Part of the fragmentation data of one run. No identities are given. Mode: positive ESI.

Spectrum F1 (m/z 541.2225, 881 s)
m_z:109.0982, rel:3
m_z:145.0266, rel:3
m_z:163.0387, rel:100
m_z:164.0423, rel:11
m_z:165.0412, rel:2
m_z:177.0532, rel:15
m_z:217.0898, rel:3
m_z:255.1743, rel:2
m_z:301.1846, rel:6
m_z:302.1819, rel:2
m_z:319.2184, rel:6
m_z:415.1985, rel:2
m_z:481.2181, rel:13
m_z:482.2299, rel:5
m_z:523.2640, rel:3

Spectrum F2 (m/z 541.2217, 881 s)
m_z:83.0872, rel:2
m_z:109.0981, rel:2
m_z:163.0382, rel:100
m_z:164.0472, rel:10
m_z:177.0537, rel:14
m_z:178.0567, rel:2
m_z:181.0513, rel:5
m_z:193.0757, rel:4
m_z:215.0913, rel:3
m_z:217.0879, rel:4
m_z:301.1868, rel:7
m_z:319.1917, rel:4
m_z:481.2170, rel:15
m_z:482.2271, rel:5

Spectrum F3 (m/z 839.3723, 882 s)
m_z:163.0395, rel:3
m_z:359.1852, rel:60
m_z:360.1881, rel:15
m_z:361.1875, rel:3
m_z:479.1851, rel:2
m_z:481.2212, rel:100
m_z:482.2230, rel:30
m_z:483.2187, rel:4

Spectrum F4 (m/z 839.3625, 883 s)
m_z:163.0389, rel:5
m_z:359.1843, rel:67
m_z:360.1880, rel:16
m_z:481.2188, rel:100
m_z:481.3955, rel:5
m_z:482.2250, rel:33
m_z:483.2351, rel:4
m_z:734.7360, rel:3

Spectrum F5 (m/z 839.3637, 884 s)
m_z:163.0397, rel:4
m_z:279.9491, rel:3
m_z:359.1838, rel:70
m_z:360.1909, rel:16
m_z:480.2259, rel:4
m_z:481.2184, rel:100
m_z:482.2273, rel:33
m_z:483.2240, rel:6
m_z:576.8704, rel:4
m_z:737.6204, rel:4

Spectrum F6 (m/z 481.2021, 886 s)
m_z:83.0859, rel:1
m_z:109.1011, rel:4
m_z:163.0388, rel:100
m_z:164.0422, rel:10
m_z:181.0493, rel:8
m_z:193.0856, rel:10
m_z:205.0841, rel:3
m_z:217.0875, rel:7
m_z:218.0927, rel:2
m_z:219.1002, rel:2
m_z:231.1022, rel:5
m_z:232.1087, rel:1
m_z:245.1174, rel:2
m_z:283.1669, rel:2
m_z:301.1795, rel:29
m_z:302.1841, rel:6
m_z:319.1900, rel:6
m_z:320.1891, rel:1

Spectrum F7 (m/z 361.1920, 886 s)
m_z:77.0370, rel:6
m_z:91.0540, rel:9
m_z:93.0702, rel:100
m_z:94.0724, rel:15
m_z:95.0501, rel:8
m_z:95.0841, rel:6
m_z:121.0648, rel:13
m_z:187.0782, rel:7
m_z:189.0891, rel:10
m_z:205.0859, rel:12
m_z:207.1010, rel:34
m_z:208.1036, rel:8
m_z:217.0867, rel:9
m_z:231.1011, rel:12
m_z:232.1070, rel:8
m_z:245.1131, rel:13
m_z:271.1337, rel:10
m_z:299.1642, rel:7

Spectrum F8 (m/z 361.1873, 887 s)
m_z:67.0539, rel:7
m_z:91.0546, rel:9
m_z:93.0697, rel:100
m_z:94.0734, rel:9
m_z:109.1006, rel:13
m_z:121.0654, rel:14
m_z:187.0727, rel:7
m_z:189.0919, rel:9
m_z:193.0876, rel:10
m_z:205.0849, rel:15
m_z:207.1021, rel:25
m_z:208.1065, rel:10
m_z:217.0854, rel:16
m_z:217.1157, rel:9
m_z:231.1003, rel:15
m_z:245.1189, rel:11
m_z:271.1345, rel:9
m_z:299.1654, rel:8

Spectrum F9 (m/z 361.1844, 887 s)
m_z:67.0548, rel:20
m_z:91.0548, rel:14
m_z:93.0693, rel:100
m_z:94.0739, rel:14
m_z:109.1014, rel:25
m_z:121.0651, rel:15
m_z:189.0905, rel:13
m_z:191.0695, rel:11
m_z:193.0868, rel:34
m_z:205.0863, rel:21
m_z:207.1016, rel:27
m_z:208.1050, rel:13
m_z:217.0871, rel:20
m_z:231.1003, rel:29
m_z:232.1069, rel:12
m_z:243.0965, rel:11
m_z:245.1162, rel:26
m_z:301.1763, rel:11

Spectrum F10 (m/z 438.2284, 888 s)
m_z:67.0511, rel:4
m_z:105.0307, rel:4
m_z:109.0979, rel:16
m_z:191.0694, rel:4
m_z:193.0852, rel:15
m_z:217.0946, rel:5
m_z:218.0898, rel:5
m_z:231.1043, rel:7
m_z:235.0961, rel:4
m_z:270.2143, rel:5
m_z:272.1994, rel:5
m_z:297.2166, rel:4
m_z:299.1882, rel:4
m_z:301.1826, rel:17
m_z:305.1938, rel:4
m_z:361.2001, rel:100
m_z:362.2037, rel:17
m_z:363.2003, rel:8

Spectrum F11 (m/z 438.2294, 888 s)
m_z:109.0998, rel:13
m_z:175.0785, rel:3
m_z:193.0849, rel:21
m_z:196.8927, rel:5
m_z:203.0661, rel:4
m_z:205.0882, rel:5
m_z:217.0825, rel:3
m_z:217.1158, rel:4
m_z:231.1011, rel:3
m_z:232.1326, rel:3
m_z:235.0901, rel:3
m_z:245.1139, rel:5
m_z:301.1793, rel:19
m_z:327.1568, rel:4
m_z:343.1874, rel:3
m_z:361.2004, rel:100
m_z:362.2018, rel:24
m_z:363.2039, rel:4

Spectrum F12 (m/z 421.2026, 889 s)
m_z:67.0530, rel:5
m_z:109.0992, rel:31
m_z:191.0812, rel:8
m_z:193.0826, rel:35
m_z:199.1056, rel:5
m_z:203.0934, rel:5
m_z:205.0897, rel:7
m_z:215.0984, rel:5
m_z:217.0845, rel:16
m_z:219.1031, rel:10
m_z:229.1195, rel:5
m_z:231.1049, rel:9
m_z:245.1197, rel:7
m_z:246.1171, rel:5
m_z:301.1814, rel:24
m_z:302.1924, rel:5
m_z:361.2010, rel:100
m_z:362.2090, rel:17

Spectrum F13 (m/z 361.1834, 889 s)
m_z:67.0540, rel:29
m_z:81.0686, rel:18
m_z:93.0696, rel:71
m_z:94.0726, rel:14
m_z:109.1005, rel:85
m_z:121.0642, rel:14
m_z:173.0537, rel:14
m_z:175.0751, rel:13
m_z:191.0696, rel:15
m_z:193.0853, rel:100
m_z:203.1033, rel:17
m_z:205.0843, rel:22
m_z:207.1028, rel:20
m_z:217.0902, rel:32
m_z:231.1027, rel:34
m_z:232.1058, rel:16
m_z:245.1157, rel:19
m_z:301.1769, rel:22

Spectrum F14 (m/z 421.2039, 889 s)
m_z:67.0573, rel:7
m_z:109.1000, rel:35
m_z:193.0847, rel:65
m_z:194.0856, rel:8
m_z:201.0938, rel:9
m_z:217.0835, rel:26
m_z:218.0860, rel:10
m_z:219.0931, rel:7
m_z:227.1358, rel:6
m_z:231.1009, rel:14
m_z:245.1161, rel:9
m_z:259.1247, rel:11
m_z:283.1927, rel:9
m_z:301.1802, rel:30
m_z:302.1884, rel:10
m_z:361.2001, rel:100
m_z:362.2039, rel:31
m_z:363.2051, rel:8

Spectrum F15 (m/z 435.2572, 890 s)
m_z:85.0657, rel:9
m_z:109.1005, rel:16
m_z:175.1137, rel:6
m_z:189.0868, rel:8
m_z:191.0698, rel:7
m_z:193.0845, rel:12
m_z:205.0876, rel:41
m_z:206.0887, rel:5
m_z:217.0806, rel:8
m_z:231.1045, rel:18
m_z:241.1185, rel:6
m_z:245.1714, rel:6
m_z:297.1794, rel:22
m_z:301.1765, rel:13
m_z:315.1940, rel:42
m_z:333.2024, rel:14
m_z:334.2144, rel:6
m_z:361.2020, rel:100

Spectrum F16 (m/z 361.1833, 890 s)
m_z:67.0536, rel:48
m_z:81.0689, rel:13
m_z:93.0701, rel:43
m_z:109.1008, rel:93
m_z:110.1076, rel:13
m_z:173.0606, rel:18
m_z:175.0760, rel:17
m_z:191.0726, rel:12
m_z:193.0849, rel:100
m_z:203.1079, rel:12
m_z:205.0861, rel:27
m_z:207.1036, rel:10
m_z:217.0848, rel:40
m_z:218.0903, rel:13
m_z:231.1034, rel:25
m_z:232.1015, rel:11
m_z:245.1150, rel:14
m_z:301.1793, rel:34

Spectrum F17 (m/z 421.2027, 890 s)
m_z:67.0523, rel:8
m_z:109.1007, rel:43
m_z:110.1024, rel:5
m_z:175.0742, rel:5
m_z:191.0728, rel:5
m_z:193.0867, rel:30
m_z:194.0881, rel:5
m_z:205.0911, rel:4
m_z:217.0853, rel:13
m_z:230.0978, rel:4
m_z:231.1049, rel:8
m_z:245.1138, rel:7
m_z:283.1765, rel:5
m_z:301.1784, rel:36
m_z:302.1862, rel:5
m_z:361.2018, rel:100
m_z:362.2047, rel:23
m_z:363.1999, rel:4

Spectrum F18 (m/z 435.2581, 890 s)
m_z:85.0652, rel:7
m_z:109.1018, rel:10
m_z:161.0959, rel:6
m_z:189.0916, rel:6
m_z:191.0708, rel:8
m_z:193.0860, rel:16
m_z:205.0853, rel:45
m_z:206.0970, rel:7
m_z:217.0862, rel:9
m_z:231.1021, rel:9
m_z:245.1208, rel:8
m_z:272.2076, rel:7
m_z:297.1770, rel:11
m_z:301.1797, rel:12
m_z:315.1978, rel:36
m_z:316.1971, rel:7
m_z:333.2113, rel:11
m_z:361.1994, rel:100

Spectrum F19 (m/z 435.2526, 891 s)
m_z:85.0640, rel:28
m_z:109.1008, rel:19
m_z:189.0858, rel:10
m_z:191.0659, rel:11
m_z:193.0872, rel:23
m_z:203.0716, rel:7
m_z:205.0894, rel:47
m_z:206.0903, rel:7
m_z:217.0862, rel:10
m_z:231.1068, rel:11
m_z:245.1420, rel:7
m_z:283.1851, rel:9
m_z:297.1820, rel:18
m_z:301.1830, rel:16
m_z:315.1931, rel:47
m_z:316.1955, rel:10
m_z:333.2105, rel:19
m_z:361.2023, rel:100

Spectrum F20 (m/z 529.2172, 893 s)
m_z:162.9667, rel:6
m_z:163.0407, rel:100
m_z:163.1117, rel:8
m_z:164.0407, rel:15
m_z:203.0603, rel:13
m_z:221.0807, rel:11
m_z:285.1644, rel:6
m_z:313.1745, rel:8
m_z:314.1754, rel:7
m_z:329.1565, rel:5
m_z:331.1981, rel:9
m_z:331.2560, rel:6
m_z:365.1015, rel:11
m_z:509.2048, rel:12
m_z:510.2283, rel:10

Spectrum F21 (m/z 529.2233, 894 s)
m_z:135.0421, rel:6
m_z:163.0379, rel:100
m_z:164.0443, rel:14
m_z:221.0797, rel:10
m_z:297.2172, rel:5
m_z:313.1839, rel:8
m_z:330.1975, rel:7
m_z:331.1855, rel:8
m_z:509.2113, rel:6
m_z:510.2306, rel:7
m_z:510.3203, rel:5
m_z:511.2331, rel:5

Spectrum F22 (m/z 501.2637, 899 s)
m_z:79.0540, rel:6
m_z:81.0695, rel:26
m_z:95.0491, rel:17
m_z:109.0641, rel:100
m_z:110.0733, rel:10
m_z:163.0453, rel:4
m_z:203.0676, rel:9
m_z:205.0805, rel:5
m_z:231.1051, rel:5
m_z:241.1519, rel:6
m_z:271.1434, rel:4
m_z:283.1802, rel:4
m_z:297.1811, rel:11
m_z:313.1803, rel:8
m_z:315.1095, rel:5
m_z:331.1939, rel:5
m_z:357.2100, rel:8
m_z:375.2172, rel:6

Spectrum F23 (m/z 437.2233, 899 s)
m_z:71.0504, rel:13
m_z:201.0539, rel:14
m_z:203.0703, rel:46
m_z:207.0660, rel:23
m_z:221.0813, rel:100
m_z:222.0880, rel:12
m_z:247.0961, rel:13
m_z:257.1203, rel:25
m_z:313.1810, rel:98
m_z:314.1843, rel:23
m_z:331.1898, rel:81
m_z:332.1921, rel:16
m_z:359.1835, rel:71
m_z:360.1855, rel:19
m_z:361.2108, rel:24
m_z:373.1990, rel:16
m_z:401.2284, rel:22
m_z:419.2075, rel:15

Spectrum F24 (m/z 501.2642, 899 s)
m_z:67.0528, rel:10
m_z:79.0556, rel:5
m_z:81.0692, rel:28
m_z:95.0491, rel:45
m_z:96.0507, rel:5
m_z:109.0647, rel:100
m_z:187.1045, rel:5
m_z:205.0858, rel:7
m_z:215.1058, rel:5
m_z:221.0775, rel:10
m_z:241.1404, rel:5
m_z:287.1879, rel:5
m_z:297.1891, rel:12
m_z:313.1824, rel:20
m_z:316.1863, rel:5
m_z:331.1917, rel:6
m_z:373.1979, rel:6
m_z:425.2249, rel:9

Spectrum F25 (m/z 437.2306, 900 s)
m_z:71.0491, rel:10
m_z:203.0698, rel:37
m_z:205.0816, rel:11
m_z:207.0643, rel:17
m_z:221.0810, rel:100
m_z:222.0866, rel:13
m_z:257.1159, rel:16
m_z:287.2004, rel:9
m_z:313.1814, rel:75
m_z:314.1870, rel:13
m_z:331.1905, rel:88
m_z:332.1949, rel:19
m_z:349.2005, rel:8
m_z:359.1863, rel:41
m_z:360.1863, rel:11
m_z:373.2001, rel:12
m_z:401.2338, rel:25
m_z:419.2200, rel:9

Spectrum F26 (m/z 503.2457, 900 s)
m_z:67.0544, rel:21
m_z:81.0719, rel:8
m_z:95.0498, rel:100
m_z:96.0518, rel:5
m_z:109.0653, rel:30
m_z:110.0682, rel:6
m_z:113.0600, rel:5
m_z:203.0714, rel:8
m_z:205.0854, rel:5
m_z:221.0817, rel:20
m_z:257.1111, rel:9
m_z:297.1774, rel:7
m_z:313.1799, rel:37
m_z:314.1759, rel:10
m_z:315.1162, rel:6
m_z:331.1889, rel:13
m_z:373.1951, rel:9
m_z:425.2349, rel:15

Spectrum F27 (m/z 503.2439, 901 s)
m_z:67.0550, rel:10
m_z:81.0698, rel:8
m_z:95.0496, rel:100
m_z:96.0523, rel:12
m_z:109.0645, rel:25
m_z:109.1001, rel:5
m_z:203.0678, rel:14
m_z:205.0793, rel:5
m_z:221.0804, rel:16
m_z:257.1167, rel:7
m_z:297.1834, rel:6
m_z:313.1767, rel:31
m_z:314.1817, rel:8
m_z:315.1219, rel:5
m_z:331.1878, rel:13
m_z:373.1988, rel:12
m_z:425.2313, rel:25
m_z:485.2477, rel:6

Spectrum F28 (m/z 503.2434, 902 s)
m_z:67.0544, rel:16
m_z:95.0494, rel:100
m_z:96.0536, rel:6
m_z:109.0651, rel:10
m_z:113.0599, rel:4
m_z:203.0721, rel:10
m_z:221.0808, rel:18
m_z:222.0847, rel:3
m_z:257.1125, rel:7
m_z:313.1791, rel:27
m_z:314.1834, rel:7
m_z:315.1318, rel:3
m_z:331.1892, rel:11
m_z:373.1998, rel:7
m_z:391.2074, rel:3
m_z:425.2295, rel:17
m_z:426.2390, rel:6
m_z:485.2554, rel:4

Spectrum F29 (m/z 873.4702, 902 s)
m_z:207.0643, rel:1
m_z:221.0898, rel:3
m_z:274.9119, rel:2
m_z:331.1851, rel:4
m_z:349.2100, rel:4
m_z:401.2342, rel:9
m_z:402.2329, rel:6
m_z:407.2015, rel:2
m_z:419.2409, rel:100
m_z:419.4241, rel:2
m_z:419.4839, rel:1
m_z:420.2491, rel:24
m_z:421.2612, rel:3
m_z:437.2536, rel:55
m_z:438.2563, rel:16
m_z:439.2585, rel:2
m_z:439.3146, rel:1
m_z:510.4920, rel:1

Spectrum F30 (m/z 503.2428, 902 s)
m_z:67.0544, rel:14
m_z:95.0493, rel:100
m_z:96.0533, rel:7
m_z:109.0641, rel:4
m_z:113.0592, rel:5
m_z:203.0683, rel:14
m_z:207.0667, rel:4
m_z:221.0821, rel:18
m_z:257.1138, rel:5
m_z:313.1790, rel:38
m_z:314.1884, rel:6
m_z:315.1223, rel:6
m_z:331.1912, rel:13
m_z:373.2054, rel:7
m_z:391.2077, rel:4
m_z:425.2304, rel:16
m_z:426.2337, rel:5
m_z:485.2549, rel:5

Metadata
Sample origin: Eremophila papillata
MS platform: micrOTOF-Q II
Material: leaf extract
Setting: eremean
Phylogenetic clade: h14
Dataset: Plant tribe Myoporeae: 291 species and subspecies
